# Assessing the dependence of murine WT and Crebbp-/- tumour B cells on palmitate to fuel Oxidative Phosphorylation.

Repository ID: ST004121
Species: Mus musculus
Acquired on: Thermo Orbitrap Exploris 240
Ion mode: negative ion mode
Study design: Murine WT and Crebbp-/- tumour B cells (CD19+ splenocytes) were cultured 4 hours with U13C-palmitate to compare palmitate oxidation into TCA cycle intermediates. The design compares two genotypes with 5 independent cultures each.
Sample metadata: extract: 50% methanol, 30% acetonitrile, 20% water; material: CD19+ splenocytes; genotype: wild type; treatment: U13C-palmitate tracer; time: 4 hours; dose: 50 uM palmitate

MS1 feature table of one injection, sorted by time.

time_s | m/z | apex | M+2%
505 | 88.040 | 6.0e5 | -
505 | 115.004 | 4.6e5 | 17
505 | 89.044 | 2.3e5 | -
505 | 90.047 | 2.2e5 | -
505 | 346.128 | 1.9e5 | -
505 | 501.147 | 8.6e4 | -
505 | 448.134 | 5.9e4 | -
505 | 440.066 | 4.9e4 | -
505 | 305.022 | 4.7e4 | -
505 | 156.030 | 4.3e4 | -
505 | 265.068 | 4.3e4 | -
505 | 118.014 | 3.8e4 | -
505 | 189.994 | 3.6e4 | -
506 | 288.053 | 6.5e5 | -
506 | 343.118 | 6.0e5 | -
506 | 272.883 | 5.5e5 | -
506 | 231.955 | 3.6e5 | -
506 | 100.934 | 2.6e5 | -
506 | 143.976 | 2.4e5 | -
506 | 233.962 | 1.7e5 | -
506 | 144.979 | 1.5e5 | -
506 | 232.959 | 1.2e5 | -
506 | 192.911 | 1.2e5 | -
506 | 234.966 | 1.2e5 | -
506 | 445.079 | 1.1e5 | -
506 | 117.929 | 1.1e5 | -
506 | 124.007 | 1.0e5 | -
506 | 448.089 | 6.6e4 | -
506 | 439.062 | 5.8e4 | -
506 | 306.034 | 5.8e4 | -
506 | 303.024 | 5.5e4 | -
506 | 163.015 | 4.5e4 | -
506 | 556.213 | 3.9e4 | -
506 | 268.078 | 3.8e4 | -
506 | 503.154 | 3.8e4 | -
506 | 436.052 | 3.6e4 | -
507 | 291.063 | 6.0e5 | -
507 | 292.067 | 3.0e5 | -
507 | 293.070 | 1.9e5 | -
507 | 132.027 | 1.4e5 | -
507 | 444.076 | 1.3e5 | -
507 | 446.083 | 1.1e5 | -
507 | 498.137 | 8.2e4 | -
507 | 294.073 | 6.4e4 | -
507 | 443.073 | 6.2e4 | -
507 | 438.059 | 5.7e4 | -
507 | 133.030 | 4.2e4 | -
507 | 522.126 | 4.1e4 | -
507 | 441.069 | 4.0e4 | -
507 | 449.092 | 3.8e4 | -
508 | 345.125 | 2.8e5 | -
508 | 132.034 | 1.3e5 | -
508 | 447.086 | 8.5e4 | -
508 | 135.042 | 7.4e4 | -
508 | 442.069 | 6.8e4 | -
508 | 251.989 | 6.3e4 | -
508 | 499.141 | 5.9e4 | -
508 | 305.030 | 5.9e4 | -
508 | 134.040 | 5.6e4 | -
508 | 133.027 | 5.5e4 | -
508 | 554.206 | 5.2e4 | -
508 | 502.151 | 5.2e4 | -
508 | 236.004 | 4.8e4 | -
508 | 520.119 | 4.5e4 | -
508 | 303.015 | 4.5e4 | -
508 | 409.969 | 4.3e4 | -
509 | 154.012 | 2.0e5 | -
509 | 156.019 | 1.2e5 | -
509 | 500.144 | 1.0e5 | -
509 | 309.031 | 8.2e4 | -
509 | 312.042 | 7.9e4 | -
509 | 523.129 | 4.9e4 | -
509 | 310.035 | 4.6e4 | -
509 | 313.045 | 4.5e4 | -
509 | 88.988 | 4.1e4 | -
509 | 386.983 | 3.6e4 | -
509 | 137.045 | 3.6e4 | -
510 | 157.022 | 8.2e4 | -
510 | 311.038 | 7.2e4 | -
510 | 155.016 | 7.1e4 | -
511 | 192.911 | 3.0e5 | -
511 | 273.883 | 2.8e5 | -
511 | 350.860 | 2.0e5 | -
511 | 383.973 | 1.3e5 | -
511 | 187.988 | 7.0e4 | -
512 | 194.005 | 1.2e5 | -
512 | 308.002 | 6.9e4 | -
512 | 227.980 | 4.3e4 | -
513 | 334.126 | 2.5e5 | -
513 | 305.995 | 1.7e5 | -
513 | 365.100 | 1.3e5 | -
513 | 367.107 | 5.9e4 | -
513 | 309.006 | 5.8e4 | -
513 | 196.011 | 5.2e4 | -
513 | 132.034 | 4.5e4 | -
513 | 368.110 | 4.1e4 | -
513 | 259.976 | 3.7e4 | -
513 | 189.077 | 3.6e4 | -
514 | 385.979 | 6.6e4 | -
515 | 343.056 | 4.8e4 | -
515 | 384.976 | 3.9e4 | -
516 | 382.995 | 3.9e4 | -
517 | 192.911 | 3.3e5 | -
517 | 273.883 | 2.5e5 | -
517 | 350.860 | 2.3e5 | -
517 | 117.929 | 1.4e5 | -
517 | 196.903 | 1.3e5 | -
517 | 196.904 | 7.3e4 | -
517 | 366.035 | 5.2e4 | -
518 | 210.932 | 6.6e4 | -
519 | 154.947 | 5.5e5 | -
519 | 147.030 | 5.1e5 | -
519 | 181.014 | 5.2e4 | -
519 | 470.009 | 4.4e4 | -
519 | 250.948 | 4.1e4 | -
519 | 76.970 | 4.3e5 | -
519 | 208.935 | 1.7e5 | -
519 | 313.931 | 1.1e5 | -
519 | 171.006 | 7.1e4 | -
519 | 80.012 | 4.9e4 | -
519 | 134.973 | 4.3e4 | -
519 | 78.919 | 4.1e4 | -
520 | 95.980 | 2.3e5 | -
520 | 122.025 | 1.6e5 | -
520 | 411.090 | 8.7e4 | -
520 | 298.914 | 8.5e4 | -
520 | 364.985 | 4.8e4 | -
520 | 311.902 | 3.8e4 | -
521 | 232.925 | 6.1e5 | -
521 | 166.015 | 5.1e5 | -
521 | 558.064 | 1.6e5 | -
521 | 250.037 | 1.0e5 | -
521 | 580.258 | 7.0e4 | -
521 | 74.994 | 4.9e4 | -
521 | 337.898 | 4.0e4 | -
521 | 487.100 | 3.9e4 | -
522 | 192.911 | 2.7e5 | -
522 | 229.083 | 7.0e4 | -
522 | 370.869 | 6.5e4 | -
522 | 386.182 | 4.4e4 | -
523 | 292.891 | 1.4e5 | -
523 | 377.142 | 1.2e5 | -
523 | 198.954 | 1.1e5 | -
523 | 272.019 | 1.0e5 | -
524 | 117.929 | 1.4e5 | -
524 | 194.940 | 1.1e5 | -
524 | 165.058 | 9.4e4 | -
524 | 290.029 | 7.6e4 | -
524 | 234.921 | 7.5e4 | -
524 | 286.912 | 6.9e4 | -
524 | 288.058 | 3.8e4 | -
524 | 268.071 | 3.8e4 | -
525 | 323.029 | 1.7e5 | 13
525 | 310.902 | 1.7e5 | -
525 | 258.921 | 1.0e5 | -
525 | 358.880 | 4.9e4 | -
525 | 320.895 | 4.3e4 | -
525 | 140.978 | 3.5e4 | -
526 | 206.047 | 3.1e5 | -
526 | 174.955 | 2.5e5 | -
526 | 96.977 | 1.6e5 | -
526 | 276.932 | 1.2e5 | -
526 | 233.924 | 1.1e5 | -
526 | 312.011 | 9.1e4 | -
526 | 162.960 | 8.8e4 | -
526 | 328.925 | 6.7e4 | -
526 | 442.962 | 4.7e4 | -
526 | 258.038 | 4.4e4 | -
526 | 412.074 | 3.9e4 | -
527 | 147.030 | 6.4e5 | 12
527 | 173.957 | 4.0e5 | -
527 | 235.954 | 1.6e5 | -
527 | 155.947 | 8.4e4 | -
527 | 164.035 | 4.8e4 | -
527 | 118.051 | 4.4e4 | -
528 | 90.971 | 2.2e5 | -
528 | 343.063 | 1.7e5 | -
528 | 406.902 | 8.9e4 | -
528 | 839.144 | 3.5e4 | -
529 | 117.929 | 1.8e5 | -
529 | 303.537 | 5.2e4 | -
529 | 151.043 | 3.9e4 | -
530 | 608.081 | 5.2e5 | 13
530 | 188.939 | 6.6e4 | -
530 | 220.936 | 5.3e4 | -
530 | 312.972 | 4.3e4 | -
530 | 80.917 | 4.3e4 | -
530 | 184.968 | 4.2e4 | -
530 | 150.040 | 4.0e4 | -
530 | 262.907 | 3.7e4 | -
530 | 210.029 | 3.5e4 | -
531 | 628.056 | 1.7e5 | -
531 | 336.898 | 1.4e5 | -
531 | 630.063 | 1.2e5 | -
531 | 239.017 | 1.1e5 | -
531 | 222.915 | 8.0e4 | -
531 | 302.534 | 7.7e4 | -
531 | 650.039 | 4.9e4 | -
531 | 284.053 | 4.4e4 | -
531 | 266.038 | 4.1e4 | -
